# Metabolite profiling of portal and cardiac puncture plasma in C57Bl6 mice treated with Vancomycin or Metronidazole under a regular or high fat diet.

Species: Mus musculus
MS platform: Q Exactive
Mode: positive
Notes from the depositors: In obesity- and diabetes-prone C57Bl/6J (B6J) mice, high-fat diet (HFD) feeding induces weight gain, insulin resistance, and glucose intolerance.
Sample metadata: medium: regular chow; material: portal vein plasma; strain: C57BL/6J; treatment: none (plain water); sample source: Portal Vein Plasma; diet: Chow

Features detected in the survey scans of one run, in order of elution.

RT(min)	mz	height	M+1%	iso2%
4.11	715.118	2.2e5	-	-
4.12	130.049	1.0e6	-	-
4.12	698.208	2.1e5	-	-
4.12	297.142	1.7e5	-	-
4.12	116.070	1.2e6	-	-
4.12	669.175	9.0e5	42	-
4.12	188.073	7.1e5	-	-
4.12	717.158	7.0e5	43	36
4.12	104.045	3.3e5	-	-
4.12	665.160	2.3e5	-	-
4.13	147.076	5.2e5	-	-
4.13	484.785	4.9e5	14	-
4.13	86.060	1.9e5	-	-
4.13	134.057	3.8e5	-	-
4.14	130.158	7.9e5	-	-
4.14	664.156	4.5e5	-	-
4.14	745.190	2.3e5	49	38
4.14	73.039	2.2e5	-	-
4.14	699.205	1.8e5	40	-
4.14	141.998	1.7e5	-	-
4.14	214.179	5.1e5	-	-
4.14	652.149	2.1e5	-	-
4.14	178.118	4.8e5	-	-
4.14	697.205	4.3e5	-	-
4.14	155.042	3.9e5	-	-
4.14	176.037	2.0e5	-	-
4.15	134.063	2.4e6	-	-
4.15	480.790	1.6e6	-	-
4.15	482.788	1.6e6	9	-
4.15	671.174	3.3e5	37	-
4.15	700.131	2.5e5	-	-
4.16	116.047	2.4e5	-	-
4.16	279.132	7.9e5	-	-
4.16	295.127	2.6e5	-	-
4.17	194.065	1.0e6	-	-
4.17	503.866	6.8e5	12	89
4.17	478.792	5.8e5	-	-
4.17	507.861	2.2e5	-	-
4.17	177.038	3.2e5	-	-
4.17	163.059	2.6e5	-	-
4.17	501.867	2.5e5	-	-
4.18	441.327	1.8e5	-	-
4.18	369.349	3.8e5	-	-
4.18	130.060	3.3e5	-	-
4.18	480.834	2.6e5	21	-
4.18	267.057	1.1e6	-	-
4.18	180.086	2.8e5	-	-
4.18	206.101	2.0e5	-	-
4.18	116.047	1.7e5	-	-
4.18	470.348	1.7e5	-	-
4.19	159.028	6.4e5	-	-
4.19	310.184	2.0e5	-	-
4.20	499.054	6.9e5	-	-
4.20	158.080	5.6e5	-	-
4.20	442.057	3.5e5	-	-
4.20	283.173	2.5e5	16	-
4.20	503.048	2.5e5	-	-
4.20	709.067	7.1e5	13	-
4.20	204.086	5.3e5	9	-
4.20	144.065	3.3e5	-	-
4.20	121.031	2.5e5	-	-
4.20	287.108	2.4e5	-	-
4.20	176.091	1.9e5	-	-
4.20	85.039	1.9e5	-	-
4.21	141.017	2.2e6	8	-
4.21	497.057	5.3e5	-	-
4.21	393.048	3.5e5	-	-
4.21	282.153	2.1e5	-	-
4.22	184.059	2.5e5	-	-
4.22	202.070	1.8e5	-	-
4.23	719.052	3.2e5	-	-
4.23	133.085	2.6e5	-	-
4.24	217.103	6.1e5	11	-
4.24	214.084	1.6e5	-	-
4.25	713.061	1.6e6	-	-
4.25	444.054	8.9e5	-	-
4.25	155.044	5.9e5	9	-
4.25	212.148	3.7e5	-	-
4.26	209.055	1.6e6	-	-
4.26	711.064	1.4e6	-	-
4.26	216.085	1.2e6	10	-
4.26	246.078	6.5e5	-	-
4.26	248.093	5.5e5	12	6
4.26	501.051	4.9e5	-	-
4.26	164.037	4.4e5	-	-
4.26	198.075	2.6e5	-	-
4.26	285.045	5.7e5	-	-
4.26	179.044	4.2e5	-	-
4.27	338.048	1.7e6	-	-
4.27	154.060	3.4e5	-	-
4.27	495.060	2.0e5	-	-
4.28	395.045	1.9e5	-	-
4.29	715.058	1.3e6	-	-
4.29	283.048	3.6e5	-	-
4.29	210.058	1.7e5	-	-
4.29	446.051	1.0e6	-	-
4.29	336.051	8.7e5	-	-
4.29	448.048	6.9e5	-	-
4.29	342.042	5.6e5	-	-
4.29	177.043	5.5e5	-	-
4.29	179.040	5.3e5	-	-
4.29	186.075	3.8e5	-	-
4.30	264.088	4.1e5	-	-
4.31	450.045	2.7e5	-	-
4.31	286.101	1.6e5	-	-
4.31	391.051	3.5e5	-	-
4.32	153.065	2.4e6	-	-
4.32	707.069	1.9e5	-	-
4.32	431.094	1.7e5	-	-
4.32	286.074	8.2e5	6	4
4.32	717.055	7.2e5	-	-
4.32	285.079	1.8e5	-	-
4.33	138.054	4.6e5	-	-
4.33	714.058	2.1e5	-	-
4.34	130.158	1.0e6	-	-
4.34	154.068	1.7e5	-	-
4.35	340.045	1.3e6	-	-
4.35	100.075	4.0e5	7	-
4.36	554.053	1.6e5	-	-
4.37	118.086	3.0e5	-	-
4.37	130.158	1.1e6	-	-
4.37	181.037	1.6e5	-	-
4.38	287.042	3.6e5	-	-
4.38	492.361	1.7e5	55	-
4.40	74.096	2.2e6	-	-
4.40	553.056	1.7e5	-	-
4.40	263.101	3.8e5	20	-
4.40	102.127	3.4e5	-	-
4.40	253.163	3.3e5	15	-
4.40	127.111	2.9e5	11	-
4.40	712.062	2.2e5	-	-
4.40	173.066	2.0e5	-	-
4.41	552.057	2.0e5	-	-
4.41	153.040	2.7e5	-	-
4.42	302.069	3.7e5	-	-
4.43	74.096	2.5e6	-	-
4.43	328.230	1.9e5	-	-
4.43	102.066	1.1e6	-	-
4.47	274.120	3.9e5	13	-
4.47	93.036	1.8e6	-	-
4.47	102.066	1.7e6	3	-
4.47	80.947	1.6e5	-	-
4.48	121.071	1.9e6	3	-
4.48	474.203	4.0e5	31	-
4.49	214.154	1.7e5	12	-
4.51	143.154	3.1e5	-	-
4.52	239.116	1.7e5	18	-
4.53	302.069	4.7e5	6	-
4.53	514.374	1.7e5	24	-
4.54	130.158	2.0e6	-	-
4.54	550.626	2.2e5	42	8
4.54	164.037	1.6e5	-	-
4.54	376.121	1.7e5	-	-
4.56	485.353	1.8e5	22	-
4.59	233.040	2.4e5	-	-
4.59	130.049	1.1e6	-	-
4.59	146.979	2.6e5	-	-
4.60	176.054	1.1e6	7	-
4.60	134.044	5.1e5	6	-
4.60	158.044	4.4e5	9	-
4.60	222.015	3.0e5	13	-
4.60	172.059	2.1e5	11	-
4.60	228.106	1.7e5	-	-
4.61	190.070	7.7e5	-	-
4.61	83.060	7.6e5	-	-
4.61	144.981	3.8e5	-	-
4.61	234.024	2.3e5	-	-
4.61	220.018	9.0e5	-	-
4.62	130.158	2.3e6	-	-
4.63	140.106	4.7e5	-	-
4.63	130.049	1.2e6	6	-
4.64	171.185	3.4e5	-	-
4.64	75.099	1.6e5	-	-
4.64	158.026	1.1e6	-	-
4.64	198.096	1.1e6	7	-
4.64	332.328	9.3e5	25	-
4.64	127.038	3.5e5	-	-
4.64	276.072	2.2e5	-	-
4.64	210.096	2.1e5	-	-
4.64	706.146	1.6e5	38	19
4.64	118.049	2.7e5	-	-
4.64	162.075	2.4e5	-	-
4.64	214.084	2.1e5	-	-
4.64	97.028	1.9e5	-	-
4.64	100.111	1.9e5	-	-
4.64	76.039	1.8e5	-	-
4.64	203.051	1.7e5	-	-
4.65	145.049	3.9e5	10	-
4.65	163.059	2.4e5	-	-
4.65	180.086	5.3e5	-	-
4.65	85.028	3.9e5	-	-
4.65	122.096	2.2e5	-	-
4.66	130.158	2.6e6	10	-
4.66	304.297	1.6e6	24	2
4.66	285.088	5.1e5	14	-
4.66	262.072	2.6e5	13	-
4.66	228.267	2.5e5	-	-
4.66	368.422	1.6e5	28	-
4.66	102.127	7.8e5	6	-
4.66	262.178	5.3e5	20	-
4.66	248.093	4.0e5	-	-
4.66	261.089	3.2e5	12	-
4.66	261.129	2.8e5	16	-
4.67	186.221	4.1e5	11	-
4.68	385.270	1.7e5	24	-
4.68	154.016	2.3e5	-	-
4.68	539.281	2.2e5	-	-
4.68	240.069	1.8e5	-	-
4.68	500.265	1.8e5	28	-
4.68	483.295	1.8e5	-	-
4.68	496.269	1.7e6	30	-
4.68	517.327	1.1e6	32	-
4.68	500.302	7.5e5	32	-
4.68	515.312	2.5e5	-	-
4.69	226.036	2.4e5	-	-
4.69	464.280	1.7e6	29	-
4.69	126.021	1.5e6	-	-
4.69	478.259	3.7e5	-	-
4.69	502.280	2.9e5	-	-
4.69	337.271	2.4e5	-	-
4.69	240.150	2.3e5	-	-
4.69	503.311	1.9e5	-	-
4.70	462.264	1.9e6	-	-
4.70	168.031	1.1e6	-	-
4.70	519.307	5.6e5	34	-
4.70	466.259	4.8e5	47	-
4.70	482.290	4.7e5	-	-
4.70	282.277	3.9e5	-	-
4.70	484.269	3.5e5	-	-
4.70	536.262	3.4e5	-	-
4.71	167.153	4.1e5	-	-
4.71	538.278	8.5e5	-	-
4.71	562.355	5.1e5	-	-
4.72	284.204	6.7e5	-	-
4.72	139.053	1.0e6	-	-
4.72	561.352	1.0e6	-	-
4.72	137.045	6.4e5	-	-
4.73	259.073	4.8e5	-	-
4.74	150.054	3.4e5	-	-
4.74	697.203	9.6e5	-	-
4.75	203.051	2.2e6	-	-
4.75	168.064	8.8e5	-	-
4.76	159.958	9.4e5	-	-
4.76	218.047	9.0e5	-	-
4.76	639.844	9.0e5	-	-
4.76	284.204	8.5e5	-	-
4.76	160.033	1.6e6	-	-
4.76	101.003	1.5e6	-	-
4.76	160.016	3.3e5	-	-
4.78	240.179	4.0e5	-	-
4.78	639.830	9.0e5	-	-
4.78	159.898	3.3e5	-	-
4.79	83.016	9.9e5	-	-
4.79	161.026	4.3e5	-	-
4.80	462.264	1.1e6	-	-
4.80	256.174	9.9e5	-	-
4.80	481.277	1.6e6	-	-
4.80	498.285	1.3e6	-	-
4.80	538.277	9.9e5	-	-
4.81	159.956	9.3e5	-	-
4.82	79.030	2.4e6	-	-
4.82	239.147	2.3e6	-	-
4.83	639.837	7.8e5	-	-
4.84	157.028	1.5e6	-	-
4.84	408.228	3.3e5	-	-
4.86	616.170	8.7e5	-	-
4.86	157.028	1.0e6	-	-
4.86	159.957	8.8e5	-	-
4.86	139.053	3.0e5	-	-
4.87	391.098	9.9e5	-	-
4.88	162.075	8.6e5	-	-
4.89	83.016	3.5e5	-	-
4.90	387.065	9.1e5	-	-
4.91	159.959	4.8e5	-	-
4.92	163.059	1.4e6	-	-
4.92	244.077	5.1e5	-	-
4.92	162.075	7.5e5	-	-
4.93	81.025	2.9e6	-	-
4.93	386.143	6.0e5	-	-
4.94	617.174	1.7e5	-	-
4.95	516.296	1.7e6	38	-
4.95	462.264	1.2e6	32	-
4.95	146.052	3.4e5	-	-
4.95	85.028	1.8e6	-	-
4.95	81.019	4.1e5	-	-
4.96	480.275	1.5e6	33	-
4.96	145.049	2.6e6	-	-
4.96	498.285	1.6e6	43	-
4.96	538.278	9.5e5	26	-
4.96	366.099	3.8e5	-	-
4.96	144.065	3.3e5	-	-
4.97	271.090	7.7e5	-	-
4.98	383.113	3.9e5	-	-
4.98	244.077	1.3e6	-	-
4.98	127.038	1.2e6	-	-
4.98	365.102	2.9e5	-	-
4.98	235.091	2.7e5	-	-
4.98	198.075	2.4e5	-	-
4.99	410.048	3.0e5	-	-
4.99	97.028	9.7e5	-	-
4.99	616.171	4.4e5	27	-
4.99	378.082	4.2e5	-	-
4.99	109.028	3.4e5	-	-
4.99	290.073	2.3e5	-	-
4.99	145.169	2.0e5	-	-
5.00	154.049	1.3e6	-	-
5.00	651.529	8.0e5	49	-
5.00	269.086	6.2e5	-	-
5.00	136.038	5.9e5	-	-
5.00	360.147	4.5e5	-	-
5.00	219.025	3.9e5	-	-
5.00	275.991	2.4e5	-	-
5.00	639.842	1.7e5	-	-
5.00	204.085	2.8e5	-	-
5.00	126.054	1.8e5	-	-
5.01	653.543	1.7e5	-	-
5.01	626.517	5.5e5	-	-
5.03	625.514	1.3e6	-	-
5.03	136.038	4.5e5	-	-
5.03	227.149	4.6e5	-	-
5.03	623.498	4.2e5	-	-
5.03	613.513	2.1e5	59	-
5.03	609.431	1.9e5	-	-
5.04	551.392	2.9e5	-	-
5.04	498.285	9.7e5	29	-
5.04	538.278	2.7e5	-	-
5.05	533.322	2.5e6	35	5
5.05	462.264	3.5e5	30	-
5.05	599.499	2.8e6	51	-
5.05	480.275	1.6e6	31	-
5.05	624.502	1.9e5	-	-
5.05	516.296	1.1e6	27	-
5.05	81.025	9.9e5	-	-
5.05	630.548	5.2e5	26	-
5.06	597.483	2.2e5	28	-
5.07	181.052	2.5e5	-	-
5.08	168.122	1.9e5	-	-
5.09	601.515	1.4e6	47	-
5.09	603.531	2.4e6	39	11
5.09	136.061	3.1e5	-	-
5.09	660.465	2.1e5	61	-
5.09	474.324	1.8e5	-	-
5.09	152.056	5.3e5	-	-
5.10	631.444	2.8e5	-	-
5.10	602.927	2.3e5	-	-
5.10	522.371	1.8e5	82	-
5.11	226.127	1.8e5	-	-
5.11	575.499	2.6e6	46	-
5.11	83.060	1.0e6	-	-
5.11	577.514	3.6e5	44	-
5.11	172.096	3.4e5	-	-
5.13	202.052	1.9e5	-	-
5.13	631.946	1.9e5	-	-
5.13	298.112	7.4e5	-	-
5.14	140.999	4.2e5	-	-
5.14	342.137	3.8e5	-	-
5.14	162.075	3.1e5	-	-
5.14	602.425	3.6e5	-	-
5.14	190.106	3.0e5	-	-
5.14	416.282	2.2e5	28	-
5.14	196.125	1.8e5	-	-
5.14	74.096	2.2e6	-	-
5.15	307.024	1.8e5	-	-
5.15	391.099	3.9e5	17	-
5.15	573.404	3.6e5	-	-
5.16	256.174	5.5e5	-	-
5.16	328.230	4.6e5	18	-
5.16	284.205	3.9e5	-	-
5.17	239.147	1.4e6	-	-
5.17	300.199	2.4e6	13	-
5.17	74.096	2.2e6	-	-
5.17	283.173	1.1e6	16	-
5.17	263.072	4.6e5	-	-
5.17	219.025	1.9e5	-	-
5.18	573.906	2.2e5	-	-
5.18	305.155	2.0e5	-	-
5.18	166.071	2.5e5	-	-
5.18	116.070	1.9e5	-	-
5.19	544.886	1.9e5	-	-
5.19	140.999	3.9e5	-	-
5.20	268.077	1.8e5	-	-
5.20	320.094	3.2e5	-	-
5.21	682.477	2.4e5	37	-
5.21	240.179	4.3e5	-	-
5.21	653.458	3.2e5	39	-
5.22	74.096	2.6e6	-	-
5.22	544.384	3.1e5	-	-
5.23	235.091	3.8e5	-	-
5.23	653.960	2.2e5	-	-
5.23	280.148	1.0e6	-	-
5.24	103.050	4.9e5	-	-
5.24	81.025	3.4e5	-	-
5.24	624.437	3.3e5	68	-
5.25	273.046	1.1e6	-	-
5.25	238.092	3.8e5	-	-
5.26	178.089	7.0e5	8	41
5.27	114.091	3.7e5	6	-
5.27	260.073	6.6e5	-	-
5.27	515.363	1.8e5	52	-
5.28	144.981	7.1e5	8	-
